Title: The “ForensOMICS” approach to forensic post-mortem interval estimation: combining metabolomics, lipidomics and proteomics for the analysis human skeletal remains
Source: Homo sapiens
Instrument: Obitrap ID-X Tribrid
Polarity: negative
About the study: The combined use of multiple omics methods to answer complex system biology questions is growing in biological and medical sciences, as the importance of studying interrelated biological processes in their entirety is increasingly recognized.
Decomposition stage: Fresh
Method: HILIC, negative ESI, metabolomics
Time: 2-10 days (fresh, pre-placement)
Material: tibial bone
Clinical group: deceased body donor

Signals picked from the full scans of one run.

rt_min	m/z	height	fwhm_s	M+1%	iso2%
1.65	406.147	4.3e4	2	-	-
1.65	389.195	4.3e4	4	-	-
1.65	929.427	4.1e4	4	-	-
1.65	554.202	3.9e4	4	-	-
1.65	427.143	3.6e4	5	-	-
1.65	359.206	3.6e4	6	-	-
1.66	414.197	1.3e5	6	-	-
1.66	469.240	1.3e5	5	-	-
1.66	382.171	1.3e5	6	-	-
1.66	582.287	1.3e5	4	-	-
1.66	483.219	1.2e5	5	-	-
1.66	525.266	1.2e5	8	48	-
1.66	370.171	1.2e5	5	-	-
1.66	384.187	1.0e5	5	-	-
1.66	509.234	1.0e5	7	-	-
1.66	481.240	1.0e5	8	-	-
1.66	495.220	1.0e5	5	-	-
1.66	465.208	9.6e4	6	-	-
1.66	438.197	9.5e4	5	-	-
1.66	547.250	9.4e4	5	-	-
1.66	493.240	9.4e4	6	-	-
1.66	400.182	9.3e4	4	-	-
1.66	681.356	9.1e4	5	-	-
1.66	385.221	8.8e4	5	-	-
1.66	479.225	8.5e4	6	-	-
1.66	439.229	8.5e4	6	-	-
1.66	484.201	8.4e4	4	-	-
1.66	452.213	8.2e4	9	-	-
1.66	527.282	8.2e4	9	-	-
1.66	393.227	8.0e4	5	-	-
1.66	724.360	7.9e4	5	-	-
1.66	357.205	7.8e4	7	-	-
1.66	453.209	7.6e4	5	-	-
1.66	395.242	7.5e4	5	-	-
1.66	594.286	7.3e4	6	-	-
1.66	471.219	7.3e4	6	-	-
1.66	555.239	7.3e4	5	-	-
1.66	667.339	7.3e4	6	-	-
1.66	352.219	7.3e4	5	-	-
1.66	454.192	7.2e4	6	-	-
1.66	525.229	7.1e4	7	-	-
1.66	500.234	7.1e4	9	-	-
1.66	608.303	7.0e4	6	53	-
1.66	410.166	7.0e4	7	-	-
1.66	859.323	6.8e4	4	-	-
1.66	394.171	6.7e4	5	-	-
1.66	626.314	6.6e4	4	-	-
1.66	584.302	6.5e4	11	-	-
1.66	446.223	6.5e4	3	-	-
1.66	580.271	6.4e4	8	-	-
1.66	683.335	6.4e4	5	-	-
1.66	552.238	6.4e4	5	-	-
1.66	571.271	6.3e4	8	-	-
1.66	611.311	6.3e4	7	-	-
1.66	540.278	6.3e4	8	-	-
1.66	501.266	6.3e4	3	-	-
1.66	399.149	6.1e4	4	-	-
1.66	381.190	6.1e4	5	-	-
1.66	592.309	6.1e4	4	-	-
1.66	515.245	6.0e4	6	-	-
1.66	498.222	5.8e4	11	-	-
1.66	722.346	5.8e4	4	-	-
1.66	440.175	5.7e4	4	-	-
1.66	458.187	5.7e4	4	-	-
1.66	553.261	5.5e4	7	-	-
1.66	665.325	5.5e4	8	-	-
1.66	764.356	5.4e4	5	-	-
1.66	486.218	5.4e4	6	-	-
1.66	443.225	5.4e4	6	-	-
1.66	399.200	5.4e4	7	-	-
1.66	423.200	5.3e4	4	-	-
1.66	573.361	5.2e4	4	-	-
1.66	567.276	5.2e4	9	-	-
1.66	415.232	5.1e4	5	-	-
1.66	354.176	4.9e4	7	-	-
1.66	571.401	4.5e4	5	-	-
1.66	533.232	4.3e4	3	-	-
1.66	476.190	4.2e4	5	-	-
1.66	355.210	4.2e4	4	-	-
1.66	504.243	4.1e4	6	-	-
1.66	366.176	4.1e4	8	-	-
1.66	582.250	4.0e4	5	-	-
1.66	443.175	4.0e4	4	-	-
1.66	651.343	3.7e4	10	-	-
1.67	379.247	1.4e5	4	-	-
1.67	426.197	1.4e5	5	-	-
1.67	368.192	1.3e5	4	-	-
1.67	625.448	1.2e5	3	43	-
1.67	444.208	1.2e5	4	-	-
1.67	416.213	9.7e4	8	-	-
1.67	456.208	9.5e4	6	-	-
1.67	484.239	9.4e4	8	-	-
1.67	529.262	9.4e4	8	-	-
1.67	468.207	9.1e4	5	-	-
1.67	551.235	8.7e4	5	-	-
1.67	608.256	8.7e4	6	48	-
1.67	417.197	8.5e4	5	-	-
1.67	371.155	8.3e4	4	-	-
1.67	543.240	8.1e4	3	-	-
1.67	604.110	7.4e4	3	-	-
1.67	545.254	7.3e4	5	-	-
1.67	355.247	7.3e4	4	-	-
1.67	424.181	7.1e4	6	-	-
1.67	459.183	7.0e4	5	-	-
1.67	469.204	7.0e4	5	-	-
1.67	357.263	6.8e4	4	-	-
1.67	596.302	6.6e4	5	-	-
1.67	383.155	6.6e4	6	-	-
1.67	401.166	6.5e4	4	-	-
1.67	507.255	6.5e4	8	-	-
1.67	652.329	6.3e4	5	57	-
1.67	623.314	6.3e4	8	-	-
1.67	530.245	6.2e4	5	-	-
1.67	436.218	6.1e4	6	-	-
1.67	584.267	5.8e4	7	-	-
1.67	425.215	5.7e4	5	-	-
1.67	643.301	5.7e4	5	-	-
1.67	514.249	5.5e4	9	-	-
1.67	408.186	5.4e4	7	-	-
1.67	357.140	5.3e4	5	-	-
1.67	697.351	5.1e4	6	-	-
1.67	462.174	4.9e4	5	-	-
1.67	386.203	4.6e4	9	-	-
1.67	441.246	4.6e4	5	-	-
1.67	436.181	4.5e4	4	-	-
1.67	482.223	4.4e4	4	-	-
1.67	361.172	4.4e4	5	-	-
1.67	654.345	3.8e4	8	-	-
1.67	530.221	3.5e4	5	-	-
1.67	585.287	3.3e4	7	-	-
1.67	416.177	3.3e4	6	-	-
1.68	398.203	1.5e5	8	-	-
1.68	412.182	1.4e5	5	-	-
1.68	440.213	1.4e5	8	-	-
1.68	428.213	1.3e5	8	-	-
1.68	442.192	1.2e5	4	-	-
1.68	654.107	1.2e5	4	-	-
1.68	497.271	1.2e5	12	-	-
1.68	355.161	1.1e5	8	-	-
1.68	458.223	1.1e5	7	-	-
1.68	442.229	1.1e5	7	-	-
1.68	382.208	1.0e5	8	-	-
1.68	509.271	9.4e4	9	-	-
1.68	470.223	9.1e4	8	-	-
1.68	569.292	8.9e4	6	-	-
1.68	483.255	8.7e4	5	-	-
1.68	385.171	8.7e4	7	-	-
1.68	513.266	8.5e4	9	-	-
1.68	353.145	8.5e4	6	-	-
1.68	415.181	8.3e4	6	-	-
1.68	515.282	8.3e4	7	-	-
1.68	367.160	8.0e4	8	-	-
1.68	543.276	7.4e4	9	-	-
1.68	711.365	7.0e4	7	-	-
1.68	434.179	6.7e4	6	-	-
1.68	429.197	6.4e4	5	-	-
1.68	430.192	6.4e4	5	-	-
1.68	424.965	6.3e4	4	-	-
1.68	453.245	6.2e4	7	-	-
1.68	397.257	5.9e4	5	-	-
1.68	586.282	5.7e4	6	-	-
1.68	420.200	5.3e4	4	-	-
1.68	422.202	5.3e4	9	-	-
1.68	464.212	5.0e4	7	-	-
1.68	402.161	4.7e4	4	-	-
1.68	377.286	4.1e4	3	-	-
1.68	352.161	3.7e4	4	-	-
1.68	636.297	3.3e4	5	-	-
1.68	674.311	3.2e4	9	-	-
1.68	738.341	3.1e4	5	-	-
1.69	424.218	1.2e5	9	-	-
1.69	495.256	1.2e5	7	-	-
1.69	357.176	1.2e5	8	-	-
1.69	390.161	1.1e5	6	-	-
1.69	541.261	9.8e4	5	-	-
1.69	555.276	9.2e4	8	-	-
1.69	494.969	8.0e4	4	-	-
1.69	446.179	7.9e4	5	-	-
1.69	557.292	7.4e4	7	-	-
1.69	566.292	7.2e4	6	-	-
1.69	537.266	6.9e4	6	-	-
1.69	406.184	6.3e4	4	-	-
1.69	534.316	6.3e4	4	-	-
1.69	445.205	6.0e4	6	-	-
1.69	521.271	6.0e4	11	-	-
1.69	458.986	6.0e4	4	-	-
1.69	541.297	5.9e4	5	-	-
1.69	447.221	5.9e4	7	-	-
1.69	381.176	5.8e4	8	-	-
1.69	480.207	5.5e4	5	-	-
1.69	628.329	5.0e4	8	-	-
1.69	393.153	4.7e4	5	-	-
1.69	610.318	4.7e4	6	-	-
1.69	378.189	4.6e4	3	-	-
1.69	379.137	4.1e4	3	-	-
1.69	354.029	4.0e4	7	-	-
1.69	369.084	3.9e4	5	-	-
1.69	506.223	3.9e4	8	-	-
1.69	558.249	3.8e4	4	-	-
1.69	411.186	3.6e4	6	-	-
1.69	354.213	3.6e4	8	-	-
1.70	354.234	1.2e5	8	-	-
1.70	514.322	1.1e5	5	-	-
1.70	522.982	1.1e5	4	-	-
1.70	506.987	1.1e5	4	-	-
1.70	487.304	9.4e4	4	-	-
1.70	539.282	8.4e4	8	-	-
1.70	362.167	8.2e4	4	-	-
1.70	433.204	7.3e4	4	-	-
1.70	438.234	7.3e4	13	-	-
1.70	431.189	7.1e4	4	-	-
1.70	497.332	7.0e4	7	-	-
1.70	427.180	5.6e4	4	-	-
1.70	487.214	5.3e4	4	-	-
1.70	451.230	5.2e4	7	-	-
1.70	634.318	4.8e4	4	-	-
1.70	551.281	4.5e4	9	-	-
1.70	451.196	4.5e4	10	-	-
1.70	496.239	4.0e4	6	-	-
1.70	530.987	4.0e4	5	-	-
1.71	392.975	1.0e5	4	-	-
1.71	374.220	9.4e4	3	-	-
1.71	456.971	9.1e4	4	-	-
1.71	397.207	7.9e4	8	-	-
1.71	444.244	7.2e4	9	-	-
1.71	803.067	7.2e4	5	-	-
1.71	407.169	6.8e4	6	-	-
1.71	523.287	6.7e4	11	-	-
1.71	511.286	6.2e4	9	-	-
1.71	395.191	5.6e4	7	-	-
1.71	489.229	5.4e4	4	-	-
1.71	718.119	4.9e4	4	-	-
1.71	419.190	4.8e4	4	-	-
1.71	376.146	4.7e4	4	-	-
1.71	461.236	4.6e4	4	-	-
1.71	421.185	4.5e4	5	-	-
1.71	441.196	4.2e4	5	-	-
1.71	492.243	4.0e4	6	-	-
1.71	433.168	3.7e4	2	-	-
1.72	562.954	1.4e5	5	-	-
1.72	401.239	1.3e5	7	-	-
1.72	454.229	1.1e5	8	-	-
1.72	535.019	6.8e4	5	-	-
1.72	381.263	6.5e4	8	-	-
1.72	461.199	6.0e4	5	-	-
1.72	390.198	5.8e4	5	-	-
1.72	427.217	5.5e4	8	-	-
1.72	466.228	5.3e4	8	-	-
1.72	683.371	4.9e4	8	-	-
1.72	493.276	4.7e4	4	-	-
1.72	473.199	4.4e4	5	-	-
1.72	640.329	3.8e4	8	-	-
1.72	391.195	3.6e4	6	-	-
1.72	439.180	3.5e4	4	-	-
1.73	664.063	1.5e5	6	30	-
1.73	371.192	1.2e5	7	-	-
1.73	449.273	1.1e5	6	-	-
1.73	412.218	1.0e5	8	-	-
1.73	440.249	8.8e4	8	-	-
1.73	880.454	8.1e4	5	-	-
1.73	456.245	8.0e4	8	-	-
1.73	399.186	7.6e4	11	-	-
1.73	397.171	5.5e4	8	-	-
1.73	363.179	5.4e4	7	-	-
1.73	376.183	5.3e4	5	-	-
1.73	486.255	5.3e4	8	-	-
1.73	414.234	5.0e4	10	-	-
1.73	360.224	4.7e4	9	-	-
1.73	462.211	4.7e4	5	-	-
1.73	452.250	4.2e4	6	-	-
1.73	519.277	3.9e4	4	-	-
1.73	379.196	3.4e4	5	-	-
1.73	410.239	3.4e4	8	-	-
1.73	473.169	3.3e4	5	-	-
1.73	476.212	3.1e4	4	-	-
1.74	355.197	1.4e5	9	-	-
1.74	426.234	1.3e5	8	31	-
1.74	384.249	1.2e5	7	-	-
1.74	387.273	1.2e5	5	-	-
1.74	369.176	1.2e5	9	-	-
1.74	468.244	8.6e4	6	-	-
1.74	458.260	6.4e4	8	-	-
1.74	413.202	6.3e4	8	-	-
1.74	387.187	6.1e4	7	-	-
1.74	499.288	5.6e4	5	-	-
1.74	612.951	4.8e4	5	-	-
1.74	498.255	4.8e4	9	-	-
1.75	361.237	1.3e5	11	40	-
1.75	353.181	9.5e4	9	-	-
1.75	367.197	9.3e4	6	-	-
1.75	359.192	9.2e4	6	-	-
1.75	420.281	8.5e4	8	-	-
1.75	472.239	7.3e4	11	-	-
1.75	370.208	7.0e4	11	-	-
1.75	475.269	6.9e4	5	-	-
1.75	396.223	6.6e4	7	-	-
1.75	430.229	6.1e4	7	-	-
1.75	553.297	5.8e4	8	-	-
1.75	537.302	5.4e4	6	-	-
1.75	564.329	5.4e4	6	-	-
1.75	536.299	5.2e4	8	-	-
1.75	379.227	5.1e4	6	-	-
1.75	411.223	5.0e4	7	-	-
1.75	443.212	5.0e4	7	-	-
1.75	387.223	4.6e4	3	-	-
1.75	416.250	4.4e4	3	-	-
1.75	522.284	4.3e4	4	-	-
1.75	594.322	4.2e4	8	-	-
1.75	512.270	3.9e4	3	-	-
1.75	464.250	3.8e4	3	-	-
1.75	469.277	3.0e4	2	-	-
1.76	369.212	1.3e5	8	-	-
1.76	385.207	1.0e5	6	-	-
1.76	383.192	9.3e4	9	-	-
1.76	437.215	8.5e4	16	-	-
1.76	401.202	7.4e4	9	-	-
1.76	470.260	7.0e4	9	-	-
1.76	399.223	6.9e4	8	-	-
1.76	373.207	6.8e4	6	-	-
1.76	525.302	6.8e4	16	-	-
1.76	398.239	6.6e4	8	-	-
1.76	415.218	6.6e4	7	-	-
1.76	381.212	5.9e4	9	-	-
1.76	412.254	5.8e4	7	-	-
1.76	550.314	5.2e4	6	-	-
1.76	500.271	5.1e4	6	-	-
1.76	599.339	5.1e4	3	-	-
1.76	384.223	4.5e4	9	-	-
1.76	604.397	4.5e4	6	-	-
1.76	445.228	4.3e4	3	-	-
1.76	585.324	4.3e4	8	-	-
1.76	369.262	4.0e4	8	-	-
1.76	471.258	3.8e4	10	-	-
1.76	409.207	3.8e4	10	-	-
1.76	430.265	3.6e4	6	-	-
1.76	496.275	3.6e4	9	-	-
1.77	375.273	8.6e4	8	-	-
1.77	444.281	6.8e4	7	-	-
1.77	568.306	5.8e4	10	-	-
1.77	528.302	5.0e4	8	-	-
1.77	409.221	4.5e4	9	-	-
1.77	527.318	4.4e4	6	-	-
1.77	613.354	3.6e4	5	-	-
1.77	446.223	3.5e4	4	-	-
1.77	395.204	2.9e4	11	-	-
1.78	429.233	7.0e4	9	-	-
1.78	435.200	5.6e4	10	-	-
1.78	578.867	4.1e4	12	-	-
1.78	426.270	3.8e4	8	-	-
1.78	457.227	3.3e4	5	-	-
1.78	388.206	3.0e4	6	-	-
1.79	413.239	9.1e4	6	-	-
1.79	724.870	8.8e4	9	-	-
1.79	443.249	7.5e4	8	-	-
1.79	454.265	6.0e4	9	-	-
1.79	493.318	4.6e4	9	-	-
1.79	552.310	4.5e4	9	-	-
1.79	484.276	4.5e4	8	-	-
1.79	717.481	4.4e4	5	-	-
1.79	405.190	4.0e4	5	-	-
1.79	398.275	3.8e4	7	-	-
1.79	576.970	3.7e4	2	-	-
1.79	537.095	3.4e4	5	-	-
1.79	358.197	3.2e4	6	-	-
1.80	415.254	9.7e4	6	-	-
1.80	442.265	4.5e4	8	-	-
1.80	441.233	4.4e4	8	-	-
1.80	637.087	4.4e4	5	-	-
1.80	445.243	4.0e4	14	-	-
1.80	353.217	3.3e4	6	-	-
1.80	566.964	3.1e4	13	-	-
1.81	501.113	1.1e5	5	32	-
1.81	397.244	1.0e5	7	-	-
1.81	377.002	1.0e5	7	-	-
1.81	427.254	9.8e4	6	-	-
1.81	407.205	9.3e4	7	-	-
1.81	569.100	8.3e4	5	-	-
1.81	369.249	7.8e4	7	-	-
1.81	719.090	7.0e4	8	-	-
1.81	806.213	6.7e4	4	-	-
1.81	565.333	6.7e4	9	-	-
1.81	643.441	6.5e4	9	-	-
1.81	361.198	6.5e4	7	-	-
1.81	383.228	6.4e4	8	-	-
1.81	395.228	6.0e4	8	-	-
1.81	500.307	5.8e4	8	-	-
1.81	395.278	5.7e4	12	-	-
1.81	662.948	5.7e4	5	-	-
1.81	377.159	5.0e4	5	-	-
1.81	480.244	4.9e4	8	-	-
1.81	365.181	4.9e4	9	-	-
1.81	377.193	4.9e4	7	-	-
1.81	466.265	4.6e4	8	-	-
1.81	498.292	4.4e4	6	-	-
1.81	425.238	4.3e4	6	-	-
1.81	539.318	4.0e4	5	-	-
1.81	596.336	3.9e4	4	-	-
1.81	454.301	3.7e4	4	-	-
1.81	537.338	3.3e4	5	-	-
1.81	425.274	3.3e4	5	-	-
